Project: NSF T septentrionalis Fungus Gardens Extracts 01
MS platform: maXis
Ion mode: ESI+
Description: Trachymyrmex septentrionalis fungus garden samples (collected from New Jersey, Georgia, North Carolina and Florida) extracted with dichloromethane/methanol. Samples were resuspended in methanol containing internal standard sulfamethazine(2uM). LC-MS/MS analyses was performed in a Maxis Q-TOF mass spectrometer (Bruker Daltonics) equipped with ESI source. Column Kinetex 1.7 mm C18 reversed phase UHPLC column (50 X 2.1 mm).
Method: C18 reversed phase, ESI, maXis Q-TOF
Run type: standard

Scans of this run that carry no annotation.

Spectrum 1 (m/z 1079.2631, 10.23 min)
very strong (> 50 %): 355.0681, 356.0714, 357.0676, 371.1033, 431.0860, 1077.2646
strong (20–50 %): 223.0646, 299.0632, 300.0592, 358.0702, 359.0271, 360.0264, 361.0216, 372.1046, 373.0961, 429.0838, 430.0880, 432.0874, 447.1149, 1079.2620
medium (5–20 %): 302.0632, 374.0887

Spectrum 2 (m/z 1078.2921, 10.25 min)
very strong (> 50 %): 355.0698, 356.0699, 357.0684
strong (20–50 %): 299.0648, 359.0300, 371.1016, 372.1018, 373.0990, 429.0887, 430.0883, 431.0861
medium (5–20 %): 297.0803, 300.0646, 301.0590, 341.0180, 358.0674, 360.0291, 361.0250, 432.0867, 445.1198, 446.1241, 447.1182

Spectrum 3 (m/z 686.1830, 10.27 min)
very strong (> 50 %): 223.0623, 299.0628, 355.0688
strong (20–50 %): 225.0420, 281.0549, 285.0089, 300.0595, 301.0583, 356.0690, 357.0665, 359.0288
medium (5–20 %): 210.0054, 224.0597, 227.0421, 239.0939, 266.9898, 283.0363, 286.0117, 361.0374, 371.1028, 429.0902, 430.0880

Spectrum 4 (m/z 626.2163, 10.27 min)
very strong (> 50 %): 299.0621, 355.0697
strong (20–50 %): 223.0646, 225.0409, 281.0502, 300.0646, 341.0190, 356.0681, 359.0300
medium (5–20 %): 266.9995, 268.9966, 282.0581, 285.0117, 286.0122, 287.0092, 301.0575, 303.0168, 357.0721, 361.0267, 371.1065, 373.0842, 431.0994

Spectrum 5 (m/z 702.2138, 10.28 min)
very strong (> 50 %): 355.0706
strong (20–50 %): 299.0577, 359.0240, 400.9810, 579.9809
medium (5–20 %): 205.1948, 223.0705, 239.0996, 265.0311, 267.0094, 268.9803, 285.0102, 293.0394, 341.0187, 345.9773, 356.0641, 361.0403, 405.2388, 415.0374, 437.3297, 563.5237, 603.5286

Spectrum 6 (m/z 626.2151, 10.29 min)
very strong (> 50 %): 225.0426, 285.0117, 299.0614, 355.0695, 359.0258
strong (20–50 %): 223.0634, 300.0613, 303.0185, 341.0172, 356.0712, 360.0285
medium (5–20 %): 225.0737, 226.0440, 227.0417, 266.9998, 281.0529, 286.0049, 301.0658, 304.0182, 357.0614, 371.1000, 373.0898

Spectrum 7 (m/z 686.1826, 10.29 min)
very strong (> 50 %): 223.0634, 299.0605, 355.0681
strong (20–50 %): 225.0423, 227.0199, 281.0517, 356.0706, 357.0648, 359.0284, 599.9465
medium (5–20 %): 207.0309, 224.0729, 266.9996, 268.9717, 285.0084, 300.0715, 301.0628, 343.0110, 373.0787, 374.0716, 429.0966, 431.0857

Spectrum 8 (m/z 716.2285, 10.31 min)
very strong (> 50 %): 237.0788, 355.0703, 359.0277
strong (20–50 %): 285.0092, 299.0588, 356.0696, 357.0666, 360.0311
medium (5–20 %): 223.0609, 225.0428, 238.0814, 239.0754, 239.0925, 267.0001, 281.0523, 287.0050, 301.0593, 341.0147, 361.0207, 371.1019, 373.0804, 429.0895

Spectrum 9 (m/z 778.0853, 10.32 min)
very strong (> 50 %): 693.9922
medium (5–20 %): 285.0067, 355.0703, 359.0269, 695.0017, 721.1866
weak (≤ 5 %): 204.9028, 231.1930, 233.1131, 299.0609, 356.0593, 356.0954, 359.0605, 372.1136, 373.0840, 402.9702, 415.0352, 448.2187, 561.9929, 629.0193, 675.4424, 736.0425

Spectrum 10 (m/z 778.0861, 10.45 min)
very strong (> 50 %): 693.9945
medium (5–20 %): 285.0166, 299.0574, 355.0697, 356.0667, 359.0241, 361.0196, 371.1058, 375.0791, 693.8644, 694.9887
weak (≤ 5 %): 225.0327, 241.9467, 246.9241, 344.0154, 367.2693, 561.9694, 609.3594, 677.4719, 694.0922, 737.0378, 743.6276

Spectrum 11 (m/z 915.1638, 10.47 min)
very strong (> 50 %): 855.2084, 856.2103, 857.2083
strong (20–50 %): 858.2186
medium (5–20 %): 467.0981, 658.4554, 839.0856, 859.2027, 860.2048
weak (≤ 5 %): 286.0134, 424.7039, 429.0858, 462.2407, 492.1498, 554.0337, 606.2075, 778.0656, 835.9399, 854.8253, 856.1089, 888.7018, 906.7083

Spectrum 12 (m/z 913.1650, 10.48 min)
very strong (> 50 %): 855.2009
strong (20–50 %): 856.2094, 857.2121
medium (5–20 %): 226.1749, 356.0629, 356.1410, 372.0998, 393.2212, 418.9921, 489.0660, 506.0825, 542.1115, 637.2664, 670.9545, 698.2410, 699.0667, 764.8624, 793.6500, 847.9921, 858.2026, 859.2009, 869.0471

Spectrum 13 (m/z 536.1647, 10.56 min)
very strong (> 50 %): 281.0496, 299.0616
strong (20–50 %): 300.0615, 359.0246
medium (5–20 %): 207.0270, 225.0412, 226.0447, 239.0917, 265.0192, 266.9979, 282.2786, 283.0289, 283.2824, 301.0589, 326.9229, 326.9603, 327.9632, 341.0131, 344.9760, 345.9795, 415.0395, 416.0364

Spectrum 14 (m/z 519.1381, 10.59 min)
very strong (> 50 %): 281.0521, 299.0608
strong (20–50 %): 300.0663, 326.9618, 344.9764
medium (5–20 %): 223.0633, 225.0408, 239.0934, 248.9884, 265.0198, 282.0505, 283.0339, 301.0552, 327.9697, 341.0192, 345.9763, 359.0240, 360.0220, 415.0406
weak (≤ 5 %): 207.0318, 346.9727, 399.0034

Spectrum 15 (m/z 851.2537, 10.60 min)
very strong (> 50 %): 807.9997
strong (20–50 %): 355.0704, 809.0068
medium (5–20 %): 285.0100, 299.0647, 341.0204, 356.0753, 357.0677, 359.0283, 361.0269, 371.1044, 429.0885, 430.0902, 809.9971
weak (≤ 5 %): 225.0390, 281.0532, 287.0054, 297.0821, 300.0610, 372.1051, 426.2301, 431.0880

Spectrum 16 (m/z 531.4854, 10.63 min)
very strong (> 50 %): 299.0622
strong (20–50 %): 281.0525, 344.9725, 415.0397, 531.4877
medium (5–20 %): 223.0628, 225.0448, 239.0906, 241.1135, 277.2287, 298.9232, 324.9964, 326.9647, 341.0222, 345.9799, 359.0210, 373.1588
weak (≤ 5 %): 248.1379, 250.1498, 322.1657, 357.1381, 369.3341

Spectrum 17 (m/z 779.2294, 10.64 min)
very strong (> 50 %): 355.0673, 693.9937
strong (20–50 %): 223.0671, 300.0592, 356.0709, 359.0280, 371.1116
medium (5–20 %): 207.0026, 281.0670, 299.0622, 313.2782, 341.0068, 342.0261, 343.0099, 344.9872, 357.0695, 361.0240, 373.0818, 429.0948, 430.0708, 554.0341, 694.9986

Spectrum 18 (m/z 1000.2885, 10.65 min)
very strong (> 50 %): 355.0677, 356.0695
strong (20–50 %): 299.0609, 357.0648, 359.0302, 429.0909, 445.1185
medium (5–20 %): 225.0368, 281.0501, 283.0313, 285.0113, 297.0852, 300.0645, 341.0216, 358.0682, 360.0303, 371.0978, 373.0814, 415.0478, 430.0948, 431.0955, 447.1170

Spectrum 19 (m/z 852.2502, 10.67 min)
very strong (> 50 %): 808.0027
strong (20–50 %): 809.0075
medium (5–20 %): 299.0667, 355.0650, 356.0691, 357.0683, 359.0266
weak (≤ 5 %): 221.0844, 227.0415, 237.9662, 282.0564, 285.0189, 297.0907, 300.0580, 301.0543, 302.8357, 341.0165, 360.0334, 361.0221, 371.0981, 430.0829, 798.5092

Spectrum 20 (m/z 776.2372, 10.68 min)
very strong (> 50 %): 693.9872
strong (20–50 %): 355.0652, 694.0413
medium (5–20 %): 286.0073, 297.0830, 299.0562, 303.0307, 343.0139, 356.0876, 429.1063, 431.0841, 449.9538, 587.4835, 632.9386, 647.4175, 661.4567, 662.2555, 678.9856, 694.1718, 695.9781, 772.7109, 774.6324

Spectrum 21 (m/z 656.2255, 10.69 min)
very strong (> 50 %): 237.0798
medium (5–20 %): 238.0809, 239.0763, 311.0952
weak (≤ 5 %): 184.9492, 207.0678, 222.0942, 223.0615, 225.0562, 237.1784, 299.0566, 301.0612, 312.0978, 313.0923, 355.0602, 358.2311, 436.3651, 493.0121, 615.8976

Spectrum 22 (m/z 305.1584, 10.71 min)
very strong (> 50 %): 305.1570
medium (5–20 %): 215.8851, 223.1273, 234.8946, 235.8985, 258.8893, 264.1336, 265.8738, 280.1204, 285.2061, 303.1340, 303.1690

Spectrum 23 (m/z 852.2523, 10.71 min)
very strong (> 50 %): 808.0056
strong (20–50 %): 809.0057
medium (5–20 %): 355.0692, 356.0750, 371.1005, 415.0370
weak (≤ 5 %): 223.0632, 225.0380, 225.0611, 297.0721, 299.0599, 300.0606, 317.0714, 359.0241, 373.0815, 429.0903, 431.0800, 445.1151, 556.0291, 605.0771, 675.9733, 808.1105

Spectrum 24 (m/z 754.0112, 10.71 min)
very strong (> 50 %): 711.9551, 713.9549
medium (5–20 %): 176.9983, 192.9878, 220.9584, 258.1046, 341.3033, 373.2394, 471.0192, 477.4330, 579.9217, 580.9327, 582.9289, 589.9466, 599.5153, 619.3698, 659.4433, 668.8792, 712.9499, 714.9615, 729.4057, 733.4554

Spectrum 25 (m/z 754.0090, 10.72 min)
very strong (> 50 %): 711.9614, 713.9706
medium (5–20 %): 185.1174, 195.0001, 281.0533, 305.1793, 353.9126, 398.9737, 403.1040, 413.2519, 543.3788, 579.9898, 594.0161, 601.4342, 648.8269, 665.4301, 671.9660, 676.0004, 690.0534, 707.9893, 712.1331, 712.9617

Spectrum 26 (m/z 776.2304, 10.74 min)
very strong (> 50 %): 693.9926
strong (20–50 %): 299.0607, 355.0668
medium (5–20 %): 212.0082, 226.0501, 270.2372, 270.7729, 285.0096, 297.0890, 302.0656, 344.9767, 356.0781, 357.0725, 361.0258, 429.0884, 468.7804, 561.9692, 563.0113, 643.5292, 695.0182, 735.9816, 773.5995

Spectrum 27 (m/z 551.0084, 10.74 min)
very strong (> 50 %): 212.9834, 225.0365, 271.1093, 299.0525, 304.0327, 311.7803, 314.1536, 323.2462, 325.0641, 332.1967, 363.0955, 373.0850, 381.1721, 385.2172, 391.9677, 443.9910, 472.9790, 491.2350, 491.3175, 510.3017, 545.9017
strong (20–50 %): 549.3365

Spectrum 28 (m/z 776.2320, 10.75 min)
very strong (> 50 %): 693.9912
strong (20–50 %): 223.0618
medium (5–20 %): 247.2464, 281.0442, 299.0623, 299.2607, 300.0729, 301.0540, 341.0268, 355.0706, 357.0757, 359.0269, 360.0221, 361.0263, 429.0880, 435.1852, 474.9955, 499.3759, 523.9501, 694.9880, 731.0139, 739.4251

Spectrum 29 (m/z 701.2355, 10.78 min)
very strong (> 50 %): 355.0693, 359.0295
strong (20–50 %): 266.9980, 285.0097, 299.0650, 356.0680, 357.0713, 373.0799
medium (5–20 %): 223.0620, 225.0446, 226.0485, 268.9847, 286.0065, 288.0053, 300.0660, 301.0547, 341.0300, 360.0208, 361.0315, 371.1070, 374.0904, 429.0937

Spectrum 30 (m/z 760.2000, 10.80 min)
very strong (> 50 %): 299.0612, 355.0700
strong (20–50 %): 223.0619, 285.0076, 356.0662, 357.0674, 429.0843
medium (5–20 %): 225.0423, 226.0466, 227.0227, 266.9977, 281.0514, 282.0493, 286.0067, 300.0643, 301.0628, 303.0155, 341.0125, 359.0279, 360.0290, 371.1007, 430.0876

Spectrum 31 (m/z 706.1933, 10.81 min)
very strong (> 50 %): 299.0617, 301.0581, 355.0687, 356.0721, 357.0677, 358.0668, 359.0718, 361.0281, 706.1898
strong (20–50 %): 223.0630, 224.0618, 225.0614, 227.0405, 285.0088, 287.0042, 302.0628, 343.0142, 360.0416, 373.1027, 431.0917, 579.9811
medium (5–20 %): 300.0584

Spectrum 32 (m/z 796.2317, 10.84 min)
very strong (> 50 %): 299.0631, 355.0671, 356.0734, 357.0675, 358.0691, 361.0269, 431.0877
strong (20–50 %): 223.0649, 224.0643, 237.0807, 238.0820, 239.0846, 270.9787, 285.0091, 287.0094, 301.0607, 343.0176, 359.0258, 360.0297, 432.0815
medium (5–20 %): 225.0563, 302.0654

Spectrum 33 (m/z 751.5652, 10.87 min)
very strong (> 50 %): 711.9622
strong (20–50 %): 229.1355, 375.0814, 712.9635
medium (5–20 %): 172.0269, 291.2231, 309.2362, 338.9292, 367.2913, 459.1973, 480.3805, 505.5068, 518.4611, 526.8228, 577.5333, 603.0779, 636.3068, 701.5569, 712.2168, 712.5727, 725.7859, 738.5013

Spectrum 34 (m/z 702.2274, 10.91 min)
very strong (> 50 %): 355.0684
strong (20–50 %): 225.0512, 285.0090, 360.0332, 429.0777
medium (5–20 %): 212.8909, 268.9913, 269.9787, 287.0059, 300.0588, 302.0622, 325.1248, 342.0269, 356.0666, 358.0736, 361.0239, 371.1034, 371.2343, 416.0310, 425.3118, 594.5081, 631.0615

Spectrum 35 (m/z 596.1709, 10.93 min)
very strong (> 50 %): 285.0097, 355.0740
strong (20–50 %): 221.0835, 239.0950, 266.9977, 281.0483, 299.0608, 300.0639, 344.9712, 357.0703, 418.9918
medium (5–20 %): 241.0869, 260.0565, 303.0148, 325.1092, 327.3307, 356.0642, 359.0636, 375.0794, 400.9914, 416.0391, 420.9920

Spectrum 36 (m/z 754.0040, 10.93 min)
very strong (> 50 %): 711.9604
strong (20–50 %): 480.3944, 713.9677
medium (5–20 %): 233.1737, 301.1700, 325.2752, 365.0006, 365.2496, 386.8268, 483.3939, 511.3942, 525.3932, 547.1185, 607.9977, 624.4971, 636.9425, 658.9717, 709.3751, 712.9417, 723.5222, 751.5923, 752.1570

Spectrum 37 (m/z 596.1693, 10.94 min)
very strong (> 50 %): 285.0092, 299.0605, 355.0704
strong (20–50 %): 239.0957, 281.0522, 286.0089, 356.0691, 357.0703, 400.9836
medium (5–20 %): 221.0834, 240.0951, 267.0019, 268.9861, 282.0563, 287.0044, 300.0651, 303.0208, 310.3106, 373.0798, 401.9818, 418.9898, 419.9891

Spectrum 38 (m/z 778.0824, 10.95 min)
very strong (> 50 %): 693.9905
strong (20–50 %): 355.0672, 356.0709, 359.0271
medium (5–20 %): 286.9995, 295.0020, 297.0909, 299.0594, 300.0516, 308.9962, 323.0216, 341.0243, 357.0544, 360.0343, 361.0183, 368.0618, 377.1855, 505.0034, 571.7218, 589.4718, 619.2989, 695.0147

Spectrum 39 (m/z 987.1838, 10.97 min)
very strong (> 50 %): 929.2255, 930.2300, 931.2274
strong (20–50 %): 932.2165
medium (5–20 %): 355.0730, 579.1392, 752.9969, 876.9887, 933.2461
weak (≤ 5 %): 297.9864, 356.0722, 374.0993, 433.0856, 479.0182, 670.9501, 799.2156, 827.0631, 850.5681, 899.5182, 930.3356, 932.3499, 952.0679

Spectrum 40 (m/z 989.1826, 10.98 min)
very strong (> 50 %): 929.2236, 930.2272
strong (20–50 %): 931.2219, 932.2090
medium (5–20 %): 358.0816, 415.0317, 507.0892, 512.0113, 618.1559, 639.0932, 658.9136, 670.9874, 793.9911, 803.1040, 805.4789, 862.0205, 921.0336, 933.2392, 934.2520, 935.2294, 961.1961
weak (≤ 5 %): 433.0687

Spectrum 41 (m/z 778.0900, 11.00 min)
very strong (> 50 %): 693.9902
strong (20–50 %): 299.0570, 359.0249
medium (5–20 %): 223.0597, 225.0651, 285.0094, 286.0085, 355.0701, 373.0974, 429.0960, 430.0875, 447.1032, 503.0326, 517.4542, 554.0074, 607.4016, 695.0024, 718.0292, 759.4304, 763.8270, 764.2105, 775.6065

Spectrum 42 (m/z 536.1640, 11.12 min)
very strong (> 50 %): 299.0596, 300.0587
strong (20–50 %): 281.2913, 282.2841, 283.0363, 361.0234
medium (5–20 %): 223.0806, 240.1018, 254.9924, 266.2522, 279.7748, 281.0515, 282.0446, 345.9757, 354.9431, 355.0604, 364.0047, 415.0362, 416.0311, 505.0910, 533.1951, 533.3015

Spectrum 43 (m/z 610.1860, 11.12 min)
very strong (> 50 %): 239.0951, 299.0642, 355.0673
strong (20–50 %): 266.9991, 285.0087, 373.0828, 400.9861, 419.0050
medium (5–20 %): 221.0794, 225.0425, 240.0990, 267.9954, 281.0513, 282.0533, 300.0526, 303.0190, 328.9541, 344.9676, 356.0768, 404.9801, 416.0414, 551.4305

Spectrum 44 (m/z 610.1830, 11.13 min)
very strong (> 50 %): 239.0940, 299.0614, 355.0687
strong (20–50 %): 285.0100, 356.0704, 400.9828, 418.9943
medium (5–20 %): 221.0842, 240.0950, 266.9998, 281.0508, 286.0084, 287.0049, 300.0627, 301.0565, 303.0210, 344.9762, 357.0674, 373.0845, 401.9810, 415.0369, 419.9924

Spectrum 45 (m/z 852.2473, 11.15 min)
very strong (> 50 %): 355.0714, 808.0078
strong (20–50 %): 360.0379
medium (5–20 %): 223.0594, 285.0127, 299.0606, 336.8461, 341.0162, 359.0277, 361.0179, 369.8973, 372.0954, 373.0929, 400.9916, 473.7766, 477.0021, 479.9634, 489.2876, 551.0238, 794.1703, 808.9865, 849.5822

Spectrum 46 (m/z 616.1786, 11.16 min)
very strong (> 50 %): 301.0598, 356.0699, 357.0670, 358.0675, 359.0665
strong (20–50 %): 239.0943, 240.0945, 241.0930, 285.0094, 286.0103, 287.0071, 288.0087, 299.0603, 300.0611, 302.0597, 355.0703, 402.9840, 420.9906, 421.9924
medium (5–20 %): 221.0844, 223.0807, 268.9956

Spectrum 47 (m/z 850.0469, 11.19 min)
very strong (> 50 %): 808.0064
strong (20–50 %): 809.0029
medium (5–20 %): 213.0093, 225.0373, 281.0492, 293.0349, 299.0702, 300.0598, 337.1172, 342.0091, 355.0690, 371.1277, 395.2546, 415.0363, 429.0889, 451.9539, 483.1476, 537.2054, 550.0242, 621.5428, 647.0516, 787.4531

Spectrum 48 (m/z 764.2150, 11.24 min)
very strong (> 50 %): 225.0420, 299.0616, 300.0622, 301.0605, 359.0290, 361.0276, 417.0359
strong (20–50 %): 239.0932, 241.0908, 281.0471, 282.0525, 283.0509, 302.0637, 343.0176, 355.0684, 356.0663, 357.0648, 360.0259, 362.0262, 416.0361, 418.0361, 431.0872

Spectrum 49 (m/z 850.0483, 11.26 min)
very strong (> 50 %): 808.0027
strong (20–50 %): 355.0654
medium (5–20 %): 223.0625, 285.0098, 373.0976, 793.0251, 809.0051
weak (≤ 5 %): 224.0684, 267.0071, 267.2376, 311.0963, 319.1318, 400.9904, 476.7653, 548.9977, 631.5593, 643.4345, 681.7890, 789.9938, 791.5963, 847.2853, 847.5800

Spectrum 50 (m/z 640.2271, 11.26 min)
very strong (> 50 %): 237.0777
medium (5–20 %): 223.0573, 225.0457, 227.0409, 238.0826, 239.0727, 254.1323, 293.1660, 299.0637, 301.2114, 309.1756, 390.0012, 521.2873, 523.4775, 535.9518, 545.4561, 619.9743
weak (≤ 5 %): 213.0957, 402.9979, 473.2003

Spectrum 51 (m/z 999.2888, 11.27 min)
very strong (> 50 %): 355.0686, 371.1039, 429.0855
strong (20–50 %): 299.0632, 341.0188, 357.0696, 359.0267, 372.1025, 373.0787, 430.0885, 445.1136
medium (5–20 %): 224.0601, 225.0729, 281.0531, 287.0101, 297.0803, 302.0638, 343.0192, 356.0704, 416.0366, 431.0936, 549.0364

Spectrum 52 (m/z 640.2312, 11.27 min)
very strong (> 50 %): 237.0774
strong (20–50 %): 238.0762, 239.0737
medium (5–20 %): 215.1193, 215.9368, 225.0553, 281.0458, 283.2585, 299.0726, 310.3055, 311.0972, 327.3380, 341.1657, 348.9724, 369.1206, 407.1036, 433.3234, 441.0223, 443.2113, 455.2660, 533.3923, 638.4734

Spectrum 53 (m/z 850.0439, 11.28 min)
very strong (> 50 %): 807.9976
medium (5–20 %): 227.0535, 299.0551, 355.0662, 357.0660, 359.0403, 397.0002, 400.9694, 420.9955, 430.0755, 474.9969, 565.0677, 567.0850, 675.9731, 793.1434, 793.5377, 809.0013
weak (≤ 5 %): 223.1741, 322.9444, 373.0727, 764.1887, 808.1614

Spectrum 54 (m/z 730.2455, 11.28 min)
very strong (> 50 %): 237.0786
medium (5–20 %): 223.0655, 238.0792, 239.0805, 311.0928
weak (≤ 5 %): 208.0684, 224.0756, 225.0708, 229.1931, 233.0829, 304.9046, 313.0929, 354.9065, 359.0317, 377.2725, 387.1821, 432.0246, 437.0154, 616.5300, 671.4676, 681.0497, 727.9632

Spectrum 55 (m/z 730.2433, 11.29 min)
very strong (> 50 %): 237.0790
medium (5–20 %): 238.0761, 239.0813, 311.0970
weak (≤ 5 %): 207.0655, 223.0632

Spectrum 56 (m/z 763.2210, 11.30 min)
very strong (> 50 %): 299.0608, 301.0591, 359.0304, 361.0239, 417.0351
strong (20–50 %): 221.0822, 225.0402, 227.0371, 239.0971, 241.0997, 281.0492, 283.0531, 300.0623, 341.0187, 343.0171, 355.0665, 357.0668, 360.0358, 415.0379, 416.0369, 418.0370, 431.0916

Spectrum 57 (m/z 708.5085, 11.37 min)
very strong (> 50 %): 495.2614, 551.3293, 552.3306, 607.3918, 608.3868
strong (20–50 %): 663.4441
medium (5–20 %): 285.0001, 346.9845, 397.0233, 415.2188, 439.2079, 439.2341, 463.2630, 489.1770, 496.2679, 497.2719, 545.3895, 580.0110, 609.3815, 649.0667, 668.1050, 693.0009

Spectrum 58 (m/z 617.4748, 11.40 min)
very strong (> 50 %): 559.5172
strong (20–50 %): 560.5228
medium (5–20 %): 239.0913, 248.0526, 285.0089, 286.0007, 300.0653, 303.0569, 357.0626, 358.0647, 359.0274, 359.0646, 406.9822, 421.0411, 437.0444, 459.3178, 559.4579, 561.5152, 562.5547, 615.1252, 615.1484, 615.5693

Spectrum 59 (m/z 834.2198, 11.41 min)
very strong (> 50 %): 355.0674
strong (20–50 %): 223.0674, 299.0615, 371.1026
medium (5–20 %): 225.0517, 267.0007, 281.0504, 285.0091, 297.0815, 341.0149, 343.0067, 356.0687, 357.0719, 359.0303, 361.0250, 372.1070, 373.0753, 373.1033, 429.0936, 430.0973, 779.2175, 780.2064

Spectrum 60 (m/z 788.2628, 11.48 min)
very strong (> 50 %): 237.0763
medium (5–20 %): 226.0518, 234.0234, 238.0864, 239.0848, 311.0872, 360.0276
weak (≤ 5 %): 225.0637, 228.1412, 240.0866, 301.0573, 329.1607, 353.2223, 429.1181, 454.1487, 575.3954, 604.5048, 617.4133, 631.0694, 728.8456, 747.9102, 756.4908
